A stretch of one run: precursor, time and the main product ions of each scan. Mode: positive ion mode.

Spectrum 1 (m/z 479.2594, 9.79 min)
#M/Z	Rel. Int.
79.993	489
123.016	408
124.062	388
165.031	374
235.119	564
237.097	721
256.285	999
293.114	415
351.166	435
468.788	381
476.305	469
477.246	591
477.312	557
477.360	537

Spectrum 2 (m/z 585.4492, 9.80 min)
#M/Z	Rel. Int.
124.059	87
165.101	83
177.112	76
193.064	101
207.084	90
335.177	136
529.381	92
543.354	104
582.313	83
582.394	98
582.831	132
583.235	109
583.305	242
585.447	999

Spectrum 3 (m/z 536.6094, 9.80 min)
#M/Z	Rel. Int.
89.027	38
113.068	37
123.019	46
251.108	58
263.112	76
284.319	68
293.161	40
308.068	37
351.177	51
513.610	39
534.336	37
534.391	87
534.565	42
536.609	999

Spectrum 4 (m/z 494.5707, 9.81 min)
#M/Z	Rel. Int.
123.015	852
136.031	509
137.035	872
181.064	999
195.079	784
242.268	529
256.286	578
267.112	646
295.128	568
323.072	627
341.153	529
421.770	509
492.413	509
492.540	979

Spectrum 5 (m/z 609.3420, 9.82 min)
#M/Z	Rel. Int.
123.015	16
153.031	15
173.118	13
194.100	13
195.081	18
211.075	18
237.090	17
365.221	12
369.148	16
403.193	18
606.285	18
607.314	61
607.383	17
609.339	999

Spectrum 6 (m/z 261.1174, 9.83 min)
#M/Z	Rel. Int.
112.056	24
123.017	21
123.053	21
159.019	22
173.032	33
181.951	27
189.070	34
189.094	23
192.007	29
207.130	25
232.983	18
259.080	15
261.116	999

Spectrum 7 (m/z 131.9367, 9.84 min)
#M/Z	Rel. Int.
86.065	46
103.927	58
121.941	999
122.941	22
131.937	456

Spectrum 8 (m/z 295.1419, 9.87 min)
#M/Z	Rel. Int.
95.058	303
123.014	669
123.054	565
139.014	345
158.938	269
160.059	282
163.053	248
179.048	282
195.081	641
207.087	600
237.094	999
266.149	289
293.117	248
293.158	303

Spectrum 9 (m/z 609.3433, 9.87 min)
#M/Z	Rel. Int.
137.034	23
191.047	14
197.054	16
237.094	17
263.114	17
283.251	18
309.156	14
321.154	16
323.169	14
365.169	15
607.337	64
607.401	33
607.452	14
609.340	999

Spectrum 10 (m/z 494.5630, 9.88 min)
#M/Z	Rel. Int.
98.031	25
132.967	32
164.059	35
193.067	34
195.077	67
270.298	31
347.211	32
351.183	32
432.252	30
451.196	29
453.374	33
492.254	37
492.550	62
494.563	999

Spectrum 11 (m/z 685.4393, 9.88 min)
#M/Z	Rel. Int.
118.972	140
119.971	94
136.980	168
152.981	90
170.993	156
391.302	110
407.292	732
408.290	241
409.294	234
667.591	139
681.486	110
682.595	148
683.312	102
685.438	999

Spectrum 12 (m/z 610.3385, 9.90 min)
#M/Z	Rel. Int.
123.015	35
179.053	26
209.066	29
249.164	25
263.104	34
266.094	28
281.086	32
283.252	57
493.128	26
606.116	30
607.334	99
607.401	57
608.329	72
610.341	999

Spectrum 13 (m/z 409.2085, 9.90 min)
#M/Z	Rel. Int.
124.061	215
165.071	189
177.069	163
181.062	229
193.064	180
237.088	157
239.070	286
291.150	155
293.116	172
347.205	206
349.140	200
407.195	470
407.228	332
409.210	999

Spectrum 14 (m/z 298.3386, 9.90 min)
#M/Z	Rel. Int.
95.056	71
118.944	75
119.057	85
121.036	83
123.079	110
135.053	73
161.075	75
181.061	119
183.045	94
237.057	150
254.271	77
279.138	79
282.270	104
298.334	999

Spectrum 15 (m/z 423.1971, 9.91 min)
#M/Z	Rel. Int.
79.995	274
123.016	454
124.995	576
179.082	288
181.062	256
197.062	473
223.074	490
237.093	553
249.129	265
252.114	355
335.168	261
339.132	238
421.189	751
421.223	999

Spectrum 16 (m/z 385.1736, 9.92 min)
#M/Z	Rel. Int.
123.016	512
124.995	231
137.035	284
191.078	175
237.095	330
239.040	242
255.105	228
279.149	260
293.158	182
383.159	873
383.200	743
383.268	277
383.402	224
385.178	999

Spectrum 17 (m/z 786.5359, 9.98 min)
#M/Z	Rel. Int.
122.071	999
123.070	87
124.061	661
193.063	70
439.202	81
481.257	70
551.317	95
552.332	80
663.463	345
664.445	91
783.476	90
783.616	71
783.737	68
784.662	91

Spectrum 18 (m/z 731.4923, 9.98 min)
#M/Z	Rel. Int.
169.028	143
348.288	163
381.168	143
515.356	202
531.299	168
686.461	541
687.441	999
688.458	384
728.403	185
728.732	163
729.387	303
729.440	239
729.636	236
731.482	168

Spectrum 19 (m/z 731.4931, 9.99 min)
#M/Z	Rel. Int.
179.047	119
195.080	96
381.110	150
607.389	173
665.568	113
666.575	105
686.440	558
687.443	999
688.458	173
727.629	138
729.376	179
729.619	160
729.689	108
731.487	348

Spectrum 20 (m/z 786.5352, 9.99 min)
#M/Z	Rel. Int.
122.070	999
123.075	253
124.061	550
439.204	46
496.268	73
551.333	93
607.399	95
663.453	204
664.462	97
737.475	59
783.632	61
783.712	83
784.640	52
784.722	48

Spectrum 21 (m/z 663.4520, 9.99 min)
#M/Z	Rel. Int.
178.980	194
228.989	206
327.067	263
383.133	230
439.197	449
440.201	218
495.266	999
496.257	281
551.329	299
552.338	449
607.383	302
608.391	224
643.584	221
663.454	870

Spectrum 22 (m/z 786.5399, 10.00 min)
#M/Z	Rel. Int.
122.071	999
123.073	69
124.061	569
125.065	88
439.197	65
495.265	125
496.272	49
551.329	104
607.388	113
663.453	242
664.452	131
783.651	74
783.713	53
784.638	64

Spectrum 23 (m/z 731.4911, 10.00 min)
#M/Z	Rel. Int.
191.086	89
443.204	70
473.177	75
665.565	108
686.436	558
686.910	87
687.439	999
688.444	234
697.355	85
728.355	78
729.375	221
729.435	108
729.601	210
731.490	247

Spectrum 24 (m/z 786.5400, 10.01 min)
#M/Z	Rel. Int.
122.070	999
123.073	95
124.061	674
125.067	49
383.135	43
439.200	56
495.264	114
551.330	45
607.393	69
663.453	250
664.456	69
665.452	43
784.737	38
786.547	49

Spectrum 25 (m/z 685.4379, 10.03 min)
#M/Z	Rel. Int.
407.294	11
685.438	999

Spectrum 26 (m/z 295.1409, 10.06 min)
#M/Z	Rel. Int.
90.944	77
123.013	119
132.053	67
153.034	78
163.049	64
180.055	65
195.079	217
209.064	90
222.081	90
237.094	211
254.257	74
286.003	78
293.132	232
295.141	999

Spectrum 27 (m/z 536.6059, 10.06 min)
#M/Z	Rel. Int.
163.051	29
193.104	30
265.090	59
275.070	32
284.315	34
349.142	28
353.117	27
355.187	26
496.982	43
502.304	27
533.448	39
534.514	49
534.586	28
536.610	999

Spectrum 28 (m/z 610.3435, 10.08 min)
#M/Z	Rel. Int.
123.016	63
195.080	40
209.062	43
219.122	45
237.127	31
283.242	38
325.149	31
349.185	33
367.167	33
607.334	174
607.421	65
607.666	34
608.320	93
610.342	999

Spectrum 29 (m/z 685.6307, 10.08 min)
#M/Z	Rel. Int.
120.988	132
123.017	126
136.984	479
152.983	154
170.993	258
221.098	149
389.280	216
397.290	162
407.291	999
409.303	230
667.589	311
683.491	193
683.622	134
685.625	526

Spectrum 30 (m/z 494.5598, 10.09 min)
#M/Z	Rel. Int.
163.048	48
179.052	34
193.059	40
209.057	41
225.098	34
251.109	75
256.282	38
279.099	39
294.089	31
298.335	39
437.211	34
492.331	54
492.370	44
494.564	999

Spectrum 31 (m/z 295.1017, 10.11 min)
#M/Z	Rel. Int.
90.946	380
123.016	744
124.095	255
158.945	413
179.046	532
195.077	396
206.095	266
219.085	266
223.077	472
226.935	299
235.069	445
235.116	842
237.094	999
293.119	407

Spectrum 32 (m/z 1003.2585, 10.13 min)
#M/Z	Rel. Int.
207.020	106
208.016	106
266.983	108
284.997	203
355.061	145
356.060	299
360.024	103
371.102	131
372.087	219
373.084	147
430.086	217
999.794	114
1001.301	105
1003.248	999

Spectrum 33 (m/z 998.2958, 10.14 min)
#M/Z	Rel. Int.
149.022	321
266.989	298
281.036	257
285.000	421
299.045	406
315.083	199
341.009	415
355.064	999
359.018	237
371.097	757
429.086	353
445.114	491
446.122	207
504.103	257

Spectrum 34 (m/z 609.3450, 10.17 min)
#M/Z	Rel. Int.
172.973	15
197.103	14
221.096	28
283.250	16
305.155	15
311.288	18
479.218	23
495.204	15
605.569	17
606.437	17
606.606	20
607.317	111
607.373	29
609.340	999

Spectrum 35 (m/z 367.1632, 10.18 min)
#M/Z	Rel. Int.
123.015	697
167.048	151
177.069	140
181.064	351
223.076	247
235.115	200
237.093	187
307.141	154
319.142	143
321.151	167
365.119	217
365.144	384
365.180	392
367.168	999

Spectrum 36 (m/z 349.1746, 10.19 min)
#M/Z	Rel. Int.
161.109	36
180.054	34
191.051	39
198.986	36
210.984	36
233.095	57
235.117	42
268.041	56
290.096	35
291.150	48
333.156	42
347.161	155
347.236	34
349.174	999

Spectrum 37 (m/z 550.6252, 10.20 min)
#M/Z	Rel. Int.
104.968	43
140.049	61
181.062	51
198.073	44
295.132	60
298.328	100
303.075	43
323.129	60
365.180	43
422.113	42
429.258	43
531.317	57
547.379	49
550.629	999

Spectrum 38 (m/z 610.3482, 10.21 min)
#M/Z	Rel. Int.
207.043	45
221.135	35
283.254	73
307.060	38
339.095	35
351.174	41
355.169	40
537.258	38
553.310	36
591.659	48
607.325	109
608.332	111
608.388	35
610.343	999

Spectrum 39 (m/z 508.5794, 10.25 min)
#M/Z	Rel. Int.
90.949	25
164.060	30
197.059	25
219.082	26
256.279	48
295.135	21
304.192	23
364.968	24
447.293	21
450.225	22
506.245	66
506.392	33
506.561	214
508.578	999

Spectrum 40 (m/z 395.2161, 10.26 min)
#M/Z	Rel. Int.
137.071	77
179.049	111
193.065	108
195.080	96
207.123	141
209.060	282
223.080	77
235.111	96
258.949	87
277.132	148
293.201	78
393.130	85
393.203	999
393.291	752

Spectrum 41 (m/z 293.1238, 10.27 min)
#M/Z	Rel. Int.
102.983	80
123.014	82
158.942	240
169.068	80
195.079	108
235.078	110
235.116	159
237.097	260
249.101	80
291.077	82
291.134	142
291.180	322
291.209	98
293.124	999

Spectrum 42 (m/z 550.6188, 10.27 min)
#M/Z	Rel. Int.
79.990	228
101.044	276
108.027	250
179.049	210
261.096	215
298.333	999
299.338	219
321.167	276
363.175	232
397.424	224
483.228	250
547.314	337
547.390	500
548.370	263

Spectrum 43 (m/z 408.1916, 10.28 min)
#M/Z	Rel. Int.
123.015	686
165.031	661
179.056	478
181.067	504
193.066	547
209.057	886
222.068	634
277.156	530
319.257	452
349.149	495
389.148	495
405.034	469
406.174	565
406.219	999

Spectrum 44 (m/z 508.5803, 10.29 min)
#M/Z	Rel. Int.
237.093	28
251.110	62
265.088	40
284.317	54
293.158	29
295.188	27
407.157	26
468.972	45
489.350	34
505.342	27
506.227	30
506.260	34
506.567	149
508.578	999

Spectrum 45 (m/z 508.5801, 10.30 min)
#M/Z	Rel. Int.
90.948	18
123.013	21
125.033	23
193.062	18
197.063	17
235.114	26
284.252	19
307.107	17
339.181	22
505.251	26
505.388	25
506.272	22
506.560	110
508.581	999

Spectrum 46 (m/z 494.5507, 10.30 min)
#M/Z	Rel. Int.
111.986	298
123.013	597
155.083	370
195.024	324
203.091	402
221.098	370
223.075	467
235.115	493
256.286	324
267.105	383
270.298	454
323.133	324
361.188	331
492.296	999

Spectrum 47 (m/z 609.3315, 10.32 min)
#M/Z	Rel. Int.
237.094	15
241.135	13
253.090	16
283.253	20
295.138	17
313.149	14
315.075	14
345.153	19
463.225	13
582.324	16
606.309	15
606.429	14
607.332	58
609.338	999

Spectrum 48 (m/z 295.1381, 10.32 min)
#M/Z	Rel. Int.
117.941	71
123.018	142
149.110	62
177.067	77
179.047	102
179.084	70
195.082	96
226.934	103
237.096	206
238.096	76
293.123	101
293.162	138
293.197	87
295.140	999

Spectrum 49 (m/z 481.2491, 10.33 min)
#M/Z	Rel. Int.
85.071	93
123.016	100
188.982	108
191.088	95
195.079	216
221.099	108
223.074	97
237.092	115
239.072	117
295.104	112
403.181	95
478.231	134
479.234	208
481.254	999

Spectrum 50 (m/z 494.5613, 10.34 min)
#M/Z	Rel. Int.
98.977	19
123.021	21
162.979	21
165.104	28
171.967	21
193.063	27
270.312	19
281.081	25
310.197	22
460.804	22
491.236	20
492.224	28
492.544	35
494.563	999

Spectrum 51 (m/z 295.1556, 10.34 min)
#M/Z	Rel. Int.
90.952	186
108.023	169
123.017	322
137.033	140
158.950	186
168.958	161
184.152	173
195.083	322
196.084	149
207.083	231
235.113	305
237.093	999
248.150	157
293.158	285

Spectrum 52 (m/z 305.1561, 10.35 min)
#M/Z	Rel. Int.
105.965	375
111.090	336
121.075	327
129.046	461
145.075	355
178.041	615
198.963	355
239.117	327
244.125	365
249.113	518
261.137	576
265.100	317
303.141	999
303.169	931

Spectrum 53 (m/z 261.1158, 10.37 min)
#M/Z	Rel. Int.
118.979	20
134.074	25
157.000	22
162.080	20
178.088	12
189.074	17
203.008	15
205.075	16
217.066	32
232.138	20
259.157	22
261.117	999

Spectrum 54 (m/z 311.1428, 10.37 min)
#M/Z	Rel. Int.
83.052	238
123.019	571
137.031	423
167.121	228
169.024	176
175.076	209
181.063	724
183.045	247
193.065	324
221.106	224
293.126	205
309.120	999
309.161	557
309.199	271

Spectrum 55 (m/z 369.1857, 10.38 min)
#M/Z	Rel. Int.
123.016	529
177.069	93
181.064	183
197.093	97
237.092	117
293.159	105
295.135	117
307.154	101
309.167	91
311.143	121
351.254	103
367.164	397
367.219	147
369.182	999

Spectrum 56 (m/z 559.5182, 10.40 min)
#M/Z	Rel. Int.
123.016	141
123.059	95
197.063	171
223.076	102
237.095	130
345.088	104
499.383	97
533.377	121
547.033	95
557.291	429
557.346	132
557.400	108
557.441	247
559.513	999

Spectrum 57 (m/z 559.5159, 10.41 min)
#M/Z	Rel. Int.
123.019	108
154.952	108
197.058	179
221.070	94
221.099	146
302.164	85
329.152	82
363.177	87
503.360	106
556.275	145
557.252	106
557.299	171
557.444	136
559.516	999

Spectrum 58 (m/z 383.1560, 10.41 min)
#M/Z	Rel. Int.
123.015	203
137.035	395
149.035	189
177.067	177
181.064	456
197.058	282
293.160	171
321.147	206
323.177	195
381.177	999
381.217	221
381.248	186
381.316	651
383.160	959

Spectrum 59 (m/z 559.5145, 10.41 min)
#M/Z	Rel. Int.
119.063	80
123.012	104
137.029	91
179.050	76
207.079	83
251.151	73
254.133	82
408.247	83
556.278	104
557.287	253
557.487	124
557.512	112
557.588	153
559.517	999

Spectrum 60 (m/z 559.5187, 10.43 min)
#M/Z	Rel. Int.
123.013	117
138.041	41
177.082	50
203.088	43
285.088	39
300.671	39
339.180	45
361.153	41
556.572	39
557.237	59
557.294	256
557.407	58
557.540	79
559.517	999

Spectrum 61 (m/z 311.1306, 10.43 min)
#M/Z	Rel. Int.
123.015	209
135.092	124
141.071	161
164.063	217
179.049	222
181.061	375
197.060	193
197.099	124
251.113	143
253.086	132
270.059	127
277.269	135
309.119	999
309.146	478

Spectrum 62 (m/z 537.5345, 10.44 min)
#M/Z	Rel. Int.
123.015	327
149.035	172
191.088	198
219.081	183
253.127	169
256.246	223
279.101	178
282.269	999
283.267	226
293.113	158
295.137	150
535.261	344
535.357	336
537.540	660

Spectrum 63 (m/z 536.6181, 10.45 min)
#M/Z	Rel. Int.
123.018	42
189.035	37
193.074	39
282.267	168
283.271	62
284.316	66
299.296	75
311.290	34
351.167	45
379.143	42
477.215	38
511.850	39
533.347	33
536.611	999

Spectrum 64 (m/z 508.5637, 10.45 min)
#M/Z	Rel. Int.
137.032	267
181.065	248
205.023	136
221.062	272
256.283	272
265.075	154
267.109	267
291.143	152
306.247	152
309.153	157
339.093	165
505.359	154
506.281	217
506.567	999

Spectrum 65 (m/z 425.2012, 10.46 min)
#M/Z	Rel. Int.
90.952	194
111.053	169
123.015	221
137.035	200
181.063	212
197.064	227
206.110	182
211.073	188
237.097	297
251.108	179
295.140	191
296.143	194
423.194	999
423.226	651

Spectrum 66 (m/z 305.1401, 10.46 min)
#M/Z	Rel. Int.
109.036	618
110.041	599
161.114	527
193.065	599
213.234	999
235.110	581
237.089	545
249.062	727
249.096	654
259.101	654
261.129	581
302.757	781
303.138	908
303.289	836

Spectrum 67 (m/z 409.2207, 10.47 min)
#M/Z	Rel. Int.
123.020	322
153.030	221
163.049	253
177.073	188
235.118	268
251.108	271
293.122	192
293.164	438
349.151	192
349.192	203
351.177	279
407.166	336
407.201	999
407.241	615

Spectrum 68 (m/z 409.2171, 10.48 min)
#M/Z	Rel. Int.
177.076	213
179.084	229
181.064	188
195.077	126
207.056	130
221.096	153
223.079	130
237.092	286
253.092	368
348.181	158
349.191	364
407.161	384
407.226	999
407.273	528

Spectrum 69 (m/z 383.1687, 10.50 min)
#M/Z	Rel. Int.
121.038	153
123.016	326
137.033	257
193.066	210
195.081	197
209.059	199
223.072	165
237.093	211
253.096	150
295.137	156
307.110	167
381.135	257
381.179	999
381.214	202

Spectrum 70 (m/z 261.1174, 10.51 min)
#M/Z	Rel. Int.
81.039	22
111.053	19
123.018	17
123.057	25
178.084	15
183.079	16
195.029	18
202.134	18
205.099	14
216.078	19
234.098	18
259.274	14
261.116	999

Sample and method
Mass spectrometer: maXis
Run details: run type: blank
Data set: 20200205 FecalKit LCMS Evaluation
Repository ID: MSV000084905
